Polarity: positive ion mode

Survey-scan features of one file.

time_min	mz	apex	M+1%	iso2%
16.04	625.540	1.5e1	-	-
16.04	339.349	1.5e1	-	-
16.05	605.585	3.8e1	-	-
16.05	510.500	3.4e1	-	-
16.05	223.995	2.2e1	-	-
16.06	554.565	5.7e1	-	-
16.06	652.682	3.9e1	-	-
16.06	406.333	3.0e1	-	-
16.06	601.560	2.3e1	-	-
16.06	413.283	1.9e1	-	-
16.06	453.791	1.2e1	-	-
16.06	443.344	1.0e1	-	-
16.07	604.584	5.8e1	-	-
16.07	582.601	5.2e1	-	-
16.07	664.679	4.4e1	-	-
16.07	102.086	1.4e1	-	-
16.07	171.155	1.4e1	-	-
16.07	393.312	9.1e0	-	-
16.07	630.602	4.3e1	63	-
16.07	570.599	2.2e1	-	-
16.07	702.689	2.1e1	-	-
16.07	559.505	1.5e1	-	-
16.07	469.459	1.4e1	-	-
16.08	576.556	5.4e1	-	-
16.09	590.578	5.7e1	-	-
16.09	524.521	4.4e1	-	-
16.09	602.561	3.8e1	-	-
16.09	688.670	3.7e1	-	-
16.09	560.524	3.4e1	-	-
16.09	549.520	2.8e1	-	-
16.09	639.661	2.6e1	-	-
16.09	631.596	2.6e1	-	-
16.09	556.497	1.8e1	-	-
16.09	493.457	1.8e1	-	-
16.09	746.760	1.2e1	-	-
16.09	719.725	1.0e1	-	-
16.10	652.670	4.4e1	-	-
16.10	494.481	2.1e1	-	-
16.10	186.986	1.9e1	-	-
16.10	245.882	1.7e1	-	-
16.10	100.015	1.6e1	-	-
16.10	559.535	1.3e1	-	-
16.11	662.656	4.5e1	-	-
16.11	664.668	4.4e1	-	-
16.11	548.524	4.2e1	-	-
16.11	658.630	3.6e1	-	-
16.11	628.594	3.0e1	-	-
16.11	555.567	3.0e1	-	-
16.11	546.505	2.9e1	-	-
16.11	661.644	2.6e1	-	-
16.11	682.649	2.0e1	-	-
16.11	691.674	2.0e1	-	-
16.12	588.557	3.9e1	-	-
16.12	551.534	3.6e1	-	-
16.12	520.488	2.5e1	-	-
16.12	686.672	2.4e1	-	-
16.12	525.521	2.4e1	-	-
16.12	612.536	1.8e1	-	-
16.12	519.479	1.4e1	-	-
16.12	101.513	1.2e1	-	-
16.13	552.561	5.7e1	-	-
16.13	538.542	5.2e1	-	-
16.13	650.658	4.6e1	-	-
16.13	536.526	4.3e1	-	-
16.13	630.597	3.8e1	-	-
16.13	136.026	3.4e1	-	-
16.13	635.638	2.7e1	-	-
16.13	626.664	2.1e1	-	-
16.13	112.083	1.8e1	-	-
16.13	593.584	4.7e1	-	-
16.13	644.619	4.0e1	-	-
16.13	617.580	3.3e1	-	-
16.13	560.514	3.2e1	-	-
16.13	647.623	2.7e1	-	-
16.13	443.343	1.1e1	-	-
16.14	550.537	5.5e1	-	-
16.14	610.626	5.3e1	-	-
16.14	676.668	4.3e1	-	-
16.14	146.985	3.7e1	-	-
16.14	649.638	3.1e1	-	-
16.14	586.543	2.6e1	-	-
16.14	182.192	2.5e1	-	-
16.14	589.563	2.5e1	-	-
16.14	570.500	1.8e1	-	-
16.14	391.293	1.7e1	-	-
16.15	506.470	2.1e1	-	-
16.15	673.668	1.6e1	-	-
16.15	694.623	1.6e1	-	-
16.15	149.029	9.2e0	-	-
16.16	184.988	4.5e1	-	-
16.16	616.583	4.2e1	-	-
16.16	600.558	2.8e1	-	-
16.16	561.519	2.5e1	-	-
16.16	585.506	1.4e1	-	-
16.16	729.714	1.3e1	-	-
16.16	928.234	1.1e1	-	-
16.16	529.278	1.0e1	-	-
16.16	157.092	9.5e0	-	-
16.17	301.295	4.2e1	-	-
16.17	251.196	3.8e1	-	-
